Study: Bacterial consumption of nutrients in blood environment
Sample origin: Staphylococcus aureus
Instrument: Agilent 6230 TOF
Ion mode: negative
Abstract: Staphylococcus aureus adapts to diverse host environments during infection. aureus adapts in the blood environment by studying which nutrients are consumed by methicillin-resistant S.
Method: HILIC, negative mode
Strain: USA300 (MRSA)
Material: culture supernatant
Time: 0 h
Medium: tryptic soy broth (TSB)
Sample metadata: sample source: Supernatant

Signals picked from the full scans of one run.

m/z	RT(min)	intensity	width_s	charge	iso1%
216.790	0.83	7.0e3	13	-	-
443.902	0.83	6.9e3	9	-	-
200.813	0.83	6.3e3	12	-	-
241.758	0.84	4.4e4	10	-	-
229.963	0.84	2.7e4	10	-	-
143.911	0.84	2.1e4	10	-	-
239.759	0.84	2.1e4	12	-	-
303.679	0.84	1.7e4	9	-	-
285.706	0.84	1.0e4	6	-	-
305.678	0.84	8.8e3	9	-	-
284.986	0.84	8.8e3	10	-	-
539.113	0.84	8.5e3	12	-	-
359.022	0.84	8.0e3	5	-	-
1021.620	0.84	7.2e3	9	-	-
287.704	0.84	6.8e3	7	-	-
61.439	0.84	6.7e3	9	-	-
665.142	0.84	6.4e3	9	-	-
228.983	0.86	5.4e4	616	-	-
220.766	0.86	4.7e4	12	-	-
226.760	0.86	2.1e4	11	-	-
1099.840	0.86	1.0e4	10	1	35
299.003	0.86	7.5e3	11	-	-
125.981	0.86	7.4e3	10	-	-
445.895	0.86	7.0e3	9	-	-
425.083	0.86	6.6e3	8	-	-
442.046	0.86	6.2e3	9	-	-
287.985	0.88	2.8e4	14	-	-
279.017	0.88	2.8e4	15	-	-
525.131	0.88	1.8e4	13	1	32
242.983	0.88	1.6e4	6	-	-
344.011	0.88	1.4e4	15	-	-
360.005	0.88	1.1e4	13	-	-
430.056	0.88	7.7e3	12	-	-
333.023	0.88	6.8e3	15	-	-
314.997	0.89	8.5e3	12	-	-
317.995	0.89	8.5e3	7	-	-
393.998	0.89	7.5e3	16	-	-
332.011	0.91	3.1e4	18	-	-
198.975	0.91	7.3e3	6	-	-
440.045	0.91	7.2e3	9	-	-
398.033	0.94	2.1e4	17	-	-
259.730	0.94	2.1e4	13	-	-
257.732	0.94	2.0e4	13	-	-
261.728	0.94	9.2e3	13	-	-
255.735	0.94	7.4e3	14	-	-
999.920	0.96	3.2e4	13	1	24
254.880	0.99	6.7e3	6	-	-
211.800	1.01	3.6e4	5	-	-
213.784	1.01	3.4e4	9	-	-
224.019	1.01	3.0e4	10	-	-
215.780	1.01	2.4e4	10	-	-
388.154	1.01	2.3e4	6	-	-
423.325	1.01	2.3e4	5	-	-
225.008	1.01	1.5e4	9	-	-
264.946	1.01	1.4e4	15	-	-
264.007	1.01	1.2e4	8	-	-
483.043	1.01	8.9e3	4	-	-
538.128	1.01	6.4e3	5	-	-
181.012	1.03	4.6e4	7	-	-
207.810	1.03	4.6e4	6	-	-
167.835	1.03	4.2e4	7	-	-
171.831	1.03	3.5e4	7	-	-
409.023	1.03	3.3e4	4	-	-
194.997	1.03	3.2e4	22	-	-
96.969	1.03	3.2e4	6	-	-
71.014	1.03	1.9e4	6	-	-
191.003	1.03	1.6e4	5	-	-
212.020	1.03	1.4e4	10	-	-
112.038	1.03	1.3e4	6	-	-
571.496	1.03	1.0e4	7	-	-
98.966	1.03	1.0e4	5	-	-
495.301	1.03	9.9e3	6	-	-
182.021	1.03	8.3e3	5	-	-
248.035	1.03	8.1e3	9	-	-
208.934	1.03	7.8e3	9	-	-
253.078	1.03	7.7e3	5	-	-
217.778	1.03	7.5e3	9	-	-
210.075	1.04	4.9e4	4	-	-
92.927	1.04	3.1e4	14	-	-
173.839	1.04	2.6e4	9	-	-
140.931	1.04	2.3e4	20	-	-
94.924	1.04	2.0e4	13	-	-
322.195	1.04	1.9e4	4	-	-
175.838	1.04	1.9e4	8	-	-
240.997	1.04	1.8e4	9	-	-
137.968	1.04	1.2e4	16	-	-
260.019	1.04	1.2e4	5	-	-
170.847	1.04	8.5e3	7	-	-
160.841	1.04	7.5e3	8	-	-
162.837	1.04	7.0e3	9	-	-
193.085	1.06	3.8e4	4	-	-
293.172	1.06	3.4e4	5	-	-
149.024	1.06	1.4e4	8	-	-
154.012	1.06	8.9e3	5	-	-
577.121	1.08	5.3e4	4	-	-
405.165	1.08	3.6e4	4	-	-
93.034	1.08	3.0e4	5	-	-
385.138	1.08	2.0e4	3	-	-
150.019	1.08	1.2e4	5	-	-
607.132	1.09	5.0e4	3	-	-
